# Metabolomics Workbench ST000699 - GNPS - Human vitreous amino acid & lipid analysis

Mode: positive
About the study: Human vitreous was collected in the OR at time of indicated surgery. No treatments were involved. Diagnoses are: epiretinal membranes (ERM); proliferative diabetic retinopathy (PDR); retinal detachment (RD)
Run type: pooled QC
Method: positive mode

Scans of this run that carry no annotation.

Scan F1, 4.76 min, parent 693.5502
strong (>30%): 184.071 693.548
weak (<5%): 73.077 185.075 343.962 621.322 658.134 675.534

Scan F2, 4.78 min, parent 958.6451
strong (>30%): 338.341 621.308 958.640
medium (5-30%): 509.185 565.256
weak (<5%): 338.284

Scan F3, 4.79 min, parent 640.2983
strong (>30%): 623.316
medium (5-30%): 454.126 455.129 510.188 511.192 566.251 567.254 622.313
weak (<5%): 280.118 336.180

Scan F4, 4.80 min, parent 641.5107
strong (>30%): 624.319
medium (5-30%): 511.192 512.194 567.254 568.258
weak (<5%): 455.130 623.315

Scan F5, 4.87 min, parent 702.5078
strong (>30%): 341.018 355.069 371.100 429.089 445.120 702.507
medium (5-30%): 281.052 643.291 644.298 667.175

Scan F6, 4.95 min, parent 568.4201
strong (>30%): 401.302 476.357
medium (5-30%): 133.068 145.100 197.134 338.261 375.270 533.471 551.345 551.472

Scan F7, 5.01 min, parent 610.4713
strong (>30%): 431.389 610.467
medium (5-30%): 165.090 355.068 593.423 593.453
weak (<5%): 592.456

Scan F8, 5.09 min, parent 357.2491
strong (>30%): 236.237 357.250
medium (5-30%): 162.945 162.961 180.960 184.080 240.035 256.960 348.245 348.256

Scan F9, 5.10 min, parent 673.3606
strong (>30%): 673.359
medium (5-30%): 184.074 615.175 638.084 656.086
weak (<5%): 225.033

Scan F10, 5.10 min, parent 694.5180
strong (>30%): 579.532 694.518
medium (5-30%): 474.462 492.473 664.975
weak (<5%): 236.239 280.264 610.382 654.413 664.997

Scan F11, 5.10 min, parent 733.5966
strong (>30%): 184.073 675.542
medium (5-30%): 733.588

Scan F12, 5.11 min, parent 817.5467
strong (>30%): 688.393 817.545
medium (5-30%): 179.107 219.173 470.225 526.290 582.353 632.334 744.458 800.518

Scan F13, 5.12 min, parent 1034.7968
strong (>30%): 644.295 697.524 1034.793
medium (5-30%): 413.266 414.270 638.452 643.287
weak (<5%): 514.461 638.436 697.579

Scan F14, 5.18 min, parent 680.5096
strong (>30%): 680.513
medium (5-30%): 59.063 184.072 185.076
weak (<5%): 186.079 600.468 621.489 663.466

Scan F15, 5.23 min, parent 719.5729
strong (>30%): 184.073 719.568
medium (5-30%): 219.174 702.449
weak (<5%): 496.278 646.376 683.551

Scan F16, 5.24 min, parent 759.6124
strong (>30%): 701.558
medium (5-30%): 184.074 759.608

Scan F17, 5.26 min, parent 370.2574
strong (>30%): 370.259
medium (5-30%): 136.933 162.945 180.961 222.024 262.251 361.254
weak (<5%): 91.060 118.919 184.070

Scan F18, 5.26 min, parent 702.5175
strong (>30%): 184.073
medium (5-30%): 185.076
weak (<5%): 125.000 684.552

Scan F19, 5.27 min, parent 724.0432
strong (>30%): 540.476 664.468
medium (5-30%): 541.478 665.470

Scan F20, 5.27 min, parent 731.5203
strong (>30%): 184.074 540.459 680.427 723.539 731.521
medium (5-30%): 104.107 472.793 701.560 701.985
weak (<5%): 146.983

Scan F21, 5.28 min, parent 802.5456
strong (>30%): 184.074 504.295 740.509 784.587
medium (5-30%): 503.284 701.550 721.522 723.547 739.527 772.534

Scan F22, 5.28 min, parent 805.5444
strong (>30%): 723.539 805.536
medium (5-30%): 413.268 414.271 415.273 540.465 540.505 664.459 664.489 774.532

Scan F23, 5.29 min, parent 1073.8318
strong (>30%): 723.541
medium (5-30%): 540.468 664.463 707.562

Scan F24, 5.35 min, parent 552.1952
strong (>30%): 207.032 223.064 281.051 341.016 355.069 371.103 429.089 445.119 552.197
medium (5-30%): 225.043

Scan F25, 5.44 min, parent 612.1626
strong (>30%): 281.050 297.082 355.069 612.163
medium (5-30%): 207.031 223.063 299.060 371.101 373.075 595.137

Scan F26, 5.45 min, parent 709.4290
strong (>30%): 709.430
medium (5-30%): 184.071 488.483 506.498 507.490 679.504
weak (<5%): 59.062 88.114 281.266 489.486

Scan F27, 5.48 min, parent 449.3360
strong (>30%): 59.063 449.341
medium (5-30%): 431.382

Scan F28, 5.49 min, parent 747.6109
strong (>30%): 184.072 689.557 747.603

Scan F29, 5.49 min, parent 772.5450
strong (>30%): 712.537 772.547
medium (5-30%): 184.072 653.476
weak (<5%): 529.474 571.461 653.453 711.534 712.497 754.543

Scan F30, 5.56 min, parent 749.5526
strong (>30%): 749.550
medium (5-30%): 566.489 690.476
weak (<5%): 146.982 184.072 185.077 450.294 747.154

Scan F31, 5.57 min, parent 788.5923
strong (>30%): 730.536 788.583
medium (5-30%): 184.073
weak (<5%): 355.066

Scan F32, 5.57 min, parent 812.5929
strong (>30%): 184.073 754.536 794.604 812.603
medium (5-30%): 752.517
weak (<5%): 502.334

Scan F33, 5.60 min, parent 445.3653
strong (>30%): 428.370 445.365
medium (5-30%): 139.075 175.148 185.117 277.213 307.296 417.374 427.342 428.388

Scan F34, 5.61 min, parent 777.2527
strong (>30%): 281.051 355.070 356.070 371.101 372.103 430.088 446.120 504.105 742.190 756.550

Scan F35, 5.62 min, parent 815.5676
strong (>30%): 757.555
medium (5-30%): 184.073 219.174 756.551
weak (<5%): 233.190

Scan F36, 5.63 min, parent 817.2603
strong (>30%): 817.252
medium (5-30%): 59.062 184.073 756.565 758.544 758.574 759.553 778.536
weak (<5%): 757.552 800.494

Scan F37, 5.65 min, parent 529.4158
strong (>30%): 59.062 529.418
medium (5-30%): 316.153
weak (<5%): 397.150

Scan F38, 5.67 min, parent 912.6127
strong (>30%): 854.571
medium (5-30%): 184.072 756.553 912.608
weak (<5%): 806.521

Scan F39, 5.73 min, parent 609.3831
strong (>30%): 609.380
medium (5-30%): 59.063

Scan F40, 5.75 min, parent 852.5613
strong (>30%): 852.549
medium (5-30%): 669.483 793.478 834.596
weak (<5%): 184.073 780.560 794.553 794.581 806.593 835.569

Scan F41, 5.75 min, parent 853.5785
strong (>30%): 184.073 670.487 780.562 794.479 795.557 835.609
medium (5-30%): 780.531 781.595 793.484 835.583

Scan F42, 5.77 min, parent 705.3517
strong (>30%): 184.073
medium (5-30%): 185.076 186.077
weak (<5%): 125.000

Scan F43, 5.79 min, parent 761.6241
strong (>30%): 703.573
medium (5-30%): 184.073 761.620

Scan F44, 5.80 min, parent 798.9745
strong (>30%): 184.072 391.289 740.576 756.561 780.537 780.550 781.553 782.561 782.595
medium (5-30%): 149.023

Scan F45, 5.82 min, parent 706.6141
strong (>30%): 184.074
medium (5-30%): 185.076 186.077
weak (<5%): 187.080

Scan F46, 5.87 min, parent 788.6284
strong (>30%): 788.625
medium (5-30%): 184.073 647.502
weak (<5%): 599.502 605.510 728.521 729.502 770.617 782.568 786.087

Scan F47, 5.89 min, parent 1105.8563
strong (>30%): 703.575 704.579 725.555 726.560 1105.850
medium (5-30%): 184.073 666.474 782.567 804.546 805.557

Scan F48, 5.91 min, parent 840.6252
strong (>30%): 782.567
medium (5-30%): 184.073 840.619

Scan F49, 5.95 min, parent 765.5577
strong (>30%): 624.504
medium (5-30%): 184.074 623.505 707.536 730.593
weak (<5%): 337.274 338.275 729.580 752.576 756.555

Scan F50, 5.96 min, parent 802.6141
strong (>30%): 219.174 744.551
medium (5-30%): 184.073 220.177 619.467 743.462 785.526

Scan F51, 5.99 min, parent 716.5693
strong (>30%): 184.073 518.491 536.502 575.493 698.554
medium (5-30%): 236.236 264.269 520.516 574.496
weak (<5%): 645.570

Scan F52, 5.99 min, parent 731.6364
strong (>30%): 184.074 185.077
medium (5-30%): 186.078
weak (<5%): 713.582

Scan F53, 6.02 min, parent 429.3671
strong (>30%): 165.092
medium (5-30%): 57.071 149.096 159.119 163.105 177.088 191.103 369.752
weak (<5%): 401.357

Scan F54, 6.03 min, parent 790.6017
strong (>30%): 369.351 732.549
medium (5-30%): 184.072 404.389 649.517

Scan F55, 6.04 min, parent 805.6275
strong (>30%): 184.072 622.486 746.481
medium (5-30%): 146.979 621.477 645.482 745.475 769.478 782.568
weak (<5%): 600.519

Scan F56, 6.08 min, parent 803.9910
strong (>30%): 184.072 413.266 782.566 783.565
medium (5-30%): 185.074 219.173 621.479 745.475 784.558
weak (<5%): 220.180

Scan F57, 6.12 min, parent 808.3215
strong (>30%): 184.074
medium (5-30%): 185.076
weak (<5%): 125.000

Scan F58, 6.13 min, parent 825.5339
strong (>30%): 184.072 185.076 765.591 767.572 783.576 825.534
medium (5-30%): 766.521 782.570 782.589 806.522

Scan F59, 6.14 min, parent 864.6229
strong (>30%): 806.569 864.634
medium (5-30%): 184.073 478.331 522.524 526.322 540.536 804.544 846.642
weak (<5%): 782.575

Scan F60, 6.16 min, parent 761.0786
strong (>30%): 184.073 185.076
medium (5-30%): 124.999 186.077
weak (<5%): 758.130
